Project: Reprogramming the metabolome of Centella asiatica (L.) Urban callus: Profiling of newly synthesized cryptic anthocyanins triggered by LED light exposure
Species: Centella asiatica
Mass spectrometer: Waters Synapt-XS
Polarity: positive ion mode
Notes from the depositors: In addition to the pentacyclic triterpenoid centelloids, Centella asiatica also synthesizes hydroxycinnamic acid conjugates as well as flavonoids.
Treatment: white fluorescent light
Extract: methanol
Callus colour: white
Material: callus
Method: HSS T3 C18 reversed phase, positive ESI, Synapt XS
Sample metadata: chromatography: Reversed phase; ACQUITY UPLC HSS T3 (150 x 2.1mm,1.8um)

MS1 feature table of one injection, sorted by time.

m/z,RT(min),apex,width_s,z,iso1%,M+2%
200.008,5.81,2.6e2,7,-,-,-
194.136,5.81,2.2e2,27,-,-,-
231.192,5.82,5.2e2,5,-,-,-
229.177,5.82,5.0e2,4,-,-,-
158.976,5.82,3.0e2,11,-,-,-
194.139,5.83,2.4e2,3,-,-,-
393.259,5.83,2.9e2,3,-,-,-
280.120,5.83,2.2e2,3,-,-,-
396.133,5.84,6.1e2,4,1,22,10
474.152,5.84,3.6e2,4,-,-,-
158.017,5.84,3.2e2,4,-,-,-
428.190,5.84,2.5e2,3,-,-,-
215.157,5.84,3.0e2,3,-,-,-
227.158,5.85,2.3e2,3,-,-,-
447.203,5.85,2.3e2,6,-,-,-
385.256,5.86,6.6e2,5,-,-,-
171.165,5.86,3.2e2,7,-,-,-
474.217,5.86,4.9e2,5,-,-,-
229.176,5.86,2.8e2,2,-,-,-
200.007,5.88,3.4e2,9,-,-,-
447.200,5.88,2.7e2,2,-,-,-
227.106,5.88,2.7e2,3,-,-,-
215.161,5.88,2.7e2,3,-,-,-
325.178,5.89,2.5e2,9,-,-,-
377.113,5.89,2.2e2,2,-,-,-
582.242,5.90,2.2e2,7,-,-,-
191.009,5.91,2.3e2,5,-,-,-
277.145,5.91,3.0e2,1,-,-,-
281.139,5.92,2.6e2,5,-,-,-
502.197,5.92,7.6e2,6,1,19,-
171.129,5.92,6.1e2,4,-,-,-
224.146,5.92,2.9e2,6,-,-,-
373.223,5.92,2.2e2,4,-,-,-
377.119,5.93,3.3e2,3,-,-,-
357.191,5.93,2.7e2,5,-,-,-
322.149,5.93,2.2e2,2,-,-,-
277.142,5.94,2.7e2,2,-,-,-
572.195,5.94,2.8e2,3,-,-,-
339.158,5.94,2.6e2,6,-,-,-
393.220,5.94,2.4e2,2,-,-,-
304.140,5.95,4.1e2,2,-,-,-
229.140,5.95,3.7e2,5,-,-,-
245.119,5.95,4.9e2,4,-,-,-
158.018,5.95,2.8e2,8,-,-,-
191.012,5.96,2.6e2,10,-,-,-
572.204,5.96,2.2e2,3,-,-,-
261.167,5.96,6.2e2,1,-,-,-
525.256,5.97,6.0e2,3,-,-,-
364.173,5.97,4.0e2,4,-,-,-
234.157,5.98,2.3e2,4,-,-,-
229.143,5.99,2.6e2,2,-,-,-
200.008,5.99,2.7e2,3,-,-,-
372.132,6.00,3.9e2,2,-,-,-
304.140,6.01,6.4e2,5,-,-,-
357.186,6.01,2.3e2,3,-,-,-
238.149,6.01,3.3e2,4,-,-,-
229.139,6.01,3.0e2,2,-,-,-
372.125,6.02,4.8e2,7,-,-,-
377.122,6.03,4.2e2,4,-,-,-
200.005,6.03,2.5e2,3,-,-,-
488.215,6.04,3.6e2,5,-,-,-
400.220,6.04,2.8e2,3,-,-,-
354.319,6.04,2.3e2,8,-,-,-
249.084,6.05,2.7e2,4,-,-,-
285.123,6.05,2.5e2,4,-,-,-
362.146,6.06,5.0e2,6,-,-,-
339.152,6.06,3.3e2,3,-,-,-
200.010,6.07,2.5e2,3,-,-,-
377.128,6.07,2.8e2,1,-,-,-
394.190,6.08,2.2e2,2,-,-,-
332.157,6.09,2.9e2,4,-,-,-
503.253,6.09,2.8e2,2,-,-,-
564.242,6.10,2.2e2,3,1,41,-
488.207,6.10,3.5e2,1,-,-,-
503.244,6.10,3.4e2,4,-,-,-
245.171,6.11,3.4e2,3,-,-,-
326.123,6.11,2.8e2,5,-,-,-
393.136,6.11,2.3e2,3,-,-,-
171.164,6.12,2.3e2,8,-,-,-
200.007,6.12,4.0e2,10,-,-,-
158.017,6.12,2.8e2,9,-,-,-
224.150,6.12,2.8e2,2,-,-,-
280.122,6.12,2.6e2,8,-,-,-
247.186,6.12,3.8e2,4,-,-,-
295.192,6.12,2.4e2,4,-,-,-
626.235,6.13,3.5e2,4,-,-,-
490.263,6.13,2.5e2,3,1,52,-
201.145,6.13,4.0e2,1,-,-,-
187.141,6.13,2.2e2,2,-,-,-
158.976,6.13,2.7e2,10,-,-,-
626.224,6.14,3.9e2,6,1,37,-
434.168,6.14,2.2e2,3,-,-,-
377.228,6.14,4.1e2,3,-,-,-
284.195,6.15,3.6e2,3,-,-,-
266.185,6.15,2.5e2,3,-,-,-
433.164,6.15,6.2e2,3,-,-,-
158.976,6.15,2.7e2,13,-,-,-
224.152,6.15,2.6e2,2,-,-,-
229.174,6.16,3.0e2,3,-,-,-
330.197,6.16,8.0e2,11,-,-,-
